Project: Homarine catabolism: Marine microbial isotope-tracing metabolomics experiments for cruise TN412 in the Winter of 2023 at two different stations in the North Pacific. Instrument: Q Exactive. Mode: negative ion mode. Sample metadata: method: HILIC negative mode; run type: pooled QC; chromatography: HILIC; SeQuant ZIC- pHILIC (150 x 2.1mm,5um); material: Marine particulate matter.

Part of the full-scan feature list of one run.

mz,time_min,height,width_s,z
186.067,0.34,4.3e4,15,-
124.008,0.34,4.0e4,9,-
199.170,0.36,4.0e4,13,-
72.992,0.41,5.5e4,11,-
124.059,0.41,5.4e4,18,-
146.024,0.41,4.6e4,8,-
212.017,0.42,4.7e4,14,-
473.283,0.42,4.1e4,22,-
155.035,0.44,8.7e4,7,-
83.043,0.44,7.2e4,20,-
80.024,0.44,5.8e4,10,-
137.054,0.44,5.6e4,26,-
154.087,0.44,5.3e4,25,-
172.062,0.45,3.3e5,94,-
146.054,0.45,1.1e5,31,-
110.071,0.45,7.9e4,36,-
172.070,0.45,7.4e4,27,-
217.084,0.45,6.1e4,30,-
179.093,0.45,5.9e4,46,-
162.030,0.45,4.9e4,21,-
269.116,0.45,4.5e4,15,-
188.082,0.47,4.4e4,11,-
135.038,0.47,4.2e4,15,-
185.046,0.47,3.7e4,9,-
80.964,0.48,4.4e5,129,-
91.021,0.50,2.0e5,46,-
151.039,0.50,5.5e4,21,-
61.002,0.51,1.9e5,9,-
243.100,0.51,1.3e5,12,-
176.082,0.51,1.2e5,39,-
64.018,0.51,7.0e4,12,-
149.071,0.51,6.7e4,6,-
187.098,0.51,6.1e4,82,-
170.996,0.51,4.9e4,20,-
177.041,0.51,4.8e4,28,-
135.019,0.51,4.7e4,12,-
266.116,0.55,6.5e4,7,-
83.032,0.55,5.3e4,21,-
158.072,0.56,1.6e5,17,-
61.017,0.56,1.6e5,15,-
95.060,0.56,1.4e5,32,-
108.039,0.56,1.3e5,32,-
196.062,0.56,1.2e5,35,-
124.059,0.56,8.4e4,21,-
242.105,0.56,6.8e4,62,-
132.039,0.56,6.6e4,44,-
129.045,0.56,5.9e4,39,-
214.109,0.56,5.4e4,45,-
226.073,0.56,4.5e4,7,-
123.067,0.58,1.7e5,17,-
133.059,0.58,1.5e5,44,-
239.105,0.58,1.0e5,25,-
170.072,0.58,6.5e4,6,-
252.100,0.58,6.3e4,52,-
135.970,0.58,5.8e4,17,-
158.055,0.58,5.5e4,53,-
215.009,0.58,5.3e4,8,-
132.019,0.58,5.3e4,18,-
257.116,0.58,5.1e4,17,-
118.926,0.58,4.6e4,19,-
123.963,0.58,3.8e4,8,-
241.084,0.59,6.7e4,78,-
126.030,0.59,5.9e4,14,-
154.061,0.61,6.5e4,51,-
87.008,0.61,6.0e4,41,-
144.043,0.62,5.0e4,6,-
215.069,0.62,4.5e4,8,-
283.630,0.62,4.3e4,28,-
108.032,0.64,6.5e4,77,-
61.005,0.64,6.4e4,11,-
126.066,0.64,6.1e4,19,-
80.024,0.64,5.3e4,6,-
82.048,0.64,4.3e4,27,-
148.087,0.64,4.0e4,14,-
61.017,0.65,3.3e5,9,-
61.028,0.65,5.2e4,8,-
211.912,0.65,4.9e4,7,-
151.039,0.67,5.5e4,23,-
250.036,0.67,4.1e4,6,-
255.100,0.70,8.1e4,70,-
326.852,0.70,6.0e4,10,-
215.094,0.70,5.2e4,33,-
115.002,0.71,4.5e4,5,-
232.084,0.73,5.8e4,40,-
188.082,0.73,4.8e4,13,-
61.027,0.74,8.5e4,26,-
187.081,0.74,5.8e4,12,-
213.089,0.76,1.9e5,63,-
122.071,0.76,1.3e5,16,-
164.065,0.76,7.2e4,86,-
121.029,0.76,6.8e4,41,-
160.070,0.76,6.7e4,62,-
215.009,0.76,4.7e4,18,-
96.019,0.76,3.9e4,7,-
220.084,0.77,5.0e4,6,-
251.105,0.77,4.8e4,15,-
135.019,0.77,4.4e4,6,-
93.020,0.77,3.8e4,9,-
148.070,0.79,5.3e4,32,-
355.873,0.79,4.1e4,12,-
